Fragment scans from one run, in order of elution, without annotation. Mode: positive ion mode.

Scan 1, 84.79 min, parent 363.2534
346.184	22
345.182	75
335.256	10
321.111	7
320.149	8
317.198	9
307.129	20
305.111	31
304.085	13
302.955	100
283.103	7
265.195	18
247.122	46
195.190	9

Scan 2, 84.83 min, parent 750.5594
732.677	100
731.819	36
707.727	29
706.802	20
692.213	93
691.114	19
690.154	80
668.350	27
652.999	28
616.418	21
580.147	17
390.396	29
364.322	19
184.040	83

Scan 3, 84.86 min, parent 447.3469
429.344	18
388.323	4
387.270	5
307.228	31
289.089	100
141.053	60
99.100	7

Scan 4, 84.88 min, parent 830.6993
812.763	6
184.005	100

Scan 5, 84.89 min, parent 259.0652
241.142	100
231.242	19
217.050	67
216.136	11
215.153	10
214.159	16
201.135	22
199.240	14
190.154	13
185.056	11
175.209	16
159.161	18
156.982	14
137.125	14

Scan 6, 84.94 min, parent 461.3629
444.384	47
443.315	100
425.271	10
419.261	9
417.381	11
405.250	11
403.177	25
402.252	17
401.082	42
387.250	10
303.162	12
289.169	22
155.115	12
141.180	11

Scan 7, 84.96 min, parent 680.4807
663.350	44
662.304	100
656.192	13
644.745	11
634.725	26
624.517	47
623.377	14
620.263	37
595.312	28
586.574	17
561.671	13
505.492	12
491.989	18
280.300	12

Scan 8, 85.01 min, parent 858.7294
841.696	14
841.076	9
840.287	5
800.770	4
798.568	4
185.027	6
184.006	100

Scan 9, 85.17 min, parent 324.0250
307.043	4
306.205	24
305.233	8
282.144	5
281.084	11
268.160	10
264.955	50
264.024	100
254.096	5
239.039	5
236.285	5

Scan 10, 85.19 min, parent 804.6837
787.672	9
786.608	16
761.531	5
746.447	7
744.444	10
663.521	7
591.424	15
512.691	4
183.989	100

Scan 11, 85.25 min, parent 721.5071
712.005	12
703.672	34
702.926	65
677.410	13
661.874	33
660.874	28
647.724	15
636.076	14
619.213	13
595.383	20
594.502	21
533.458	22
465.245	17
184.018	100

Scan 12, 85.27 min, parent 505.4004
505.406	100
496.945	8
488.389	26
487.358	67
470.362	5
463.501	4
459.337	4
449.418	5
447.255	15
446.247	4
445.294	16
444.673	5
433.306	4
399.289	4

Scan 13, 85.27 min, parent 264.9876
264.987	78
224.979	14
223.978	45
222.976	100
221.992	8

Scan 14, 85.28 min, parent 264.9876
248.039	17
247.171	100
246.131	25
229.139	8
223.205	8
219.157	10
206.985	11
206.163	6
204.971	8
203.039	7
193.120	6
163.061	10
137.039	6
123.120	7

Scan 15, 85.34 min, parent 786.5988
769.620	5
768.744	13
183.973	100

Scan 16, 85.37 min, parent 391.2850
373.291	6
279.122	100
261.241	20
166.965	14
148.976	81
113.147	25
71.066	9

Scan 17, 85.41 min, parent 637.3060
581.282	100
525.250	5

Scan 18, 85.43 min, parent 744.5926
727.252	32
726.533	40
725.862	32
723.091	10
714.327	10
685.509	15
684.451	60
659.270	16
641.835	12
603.714	39
504.431	9
487.055	9
461.312	14
184.004	100

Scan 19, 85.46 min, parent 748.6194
731.648	10
730.644	21
719.059	7
717.745	5
712.645	5
711.817	5
706.043	11
690.135	7
689.463	5
688.507	5
662.870	13
549.414	7
185.014	15
183.991	100

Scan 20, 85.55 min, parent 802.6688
784.540	10
742.569	5
184.014	100

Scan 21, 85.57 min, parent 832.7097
815.668	15
814.538	19
796.600	8
788.315	5
773.523	8
747.344	5
706.621	5
594.584	5
577.052	7
561.581	5
464.128	5
355.129	6
185.119	26
183.946	100

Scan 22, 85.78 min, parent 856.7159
838.872	5
797.322	8
183.987	100

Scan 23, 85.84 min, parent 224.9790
219.184	37
207.102	100
157.970	73

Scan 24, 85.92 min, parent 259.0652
242.153	25
241.159	100
240.195	7
231.225	21
230.187	14
223.109	14
217.135	60
200.120	8
199.149	39
185.080	11
159.058	12
157.026	9
149.130	9
121.141	15

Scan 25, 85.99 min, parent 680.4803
663.390	36
662.518	100
661.763	19
650.565	19
648.450	16
635.949	36
624.415	78
623.145	15
620.153	30
595.329	36
584.423	21
562.278	14
519.423	14
297.107	17

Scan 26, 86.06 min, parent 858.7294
841.648	9
840.698	9
799.497	4
798.558	5
185.064	7
183.997	100

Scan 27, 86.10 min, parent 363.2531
346.284	19
345.200	78
321.109	18
320.122	7
317.249	8
307.076	10
305.112	36
303.878	13
302.933	100
283.135	7
278.104	8
265.078	13
247.158	40
195.087	13

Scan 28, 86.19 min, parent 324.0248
307.157	5
306.324	37
305.178	31
296.136	5
282.077	8
268.232	7
264.979	76
263.931	100
239.136	7
226.247	4
218.260	5
191.165	4
139.019	6

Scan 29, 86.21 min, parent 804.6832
804.693	82
788.605	6
787.605	16
786.505	19
745.624	8
744.631	9
707.398	6
663.658	4
591.437	11
548.459	4
183.984	100

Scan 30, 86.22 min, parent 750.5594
400.996	14
399.996	6
398.996	7
387.288	7
186.077	10
185.077	20
184.073	100

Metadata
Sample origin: Homo sapiens
Instrument: LTQ Orbitrap Velos
Preparation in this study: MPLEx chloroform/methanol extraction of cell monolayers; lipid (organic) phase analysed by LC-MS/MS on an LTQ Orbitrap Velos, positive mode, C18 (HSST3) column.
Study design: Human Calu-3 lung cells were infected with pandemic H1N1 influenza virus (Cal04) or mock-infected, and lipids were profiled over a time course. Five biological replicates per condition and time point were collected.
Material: cultured lung cells, lipid extract
Method: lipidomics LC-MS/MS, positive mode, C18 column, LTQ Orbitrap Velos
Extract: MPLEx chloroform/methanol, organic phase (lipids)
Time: 0 h
Treatment: mock infection
Strain: Calu-3
Dataset: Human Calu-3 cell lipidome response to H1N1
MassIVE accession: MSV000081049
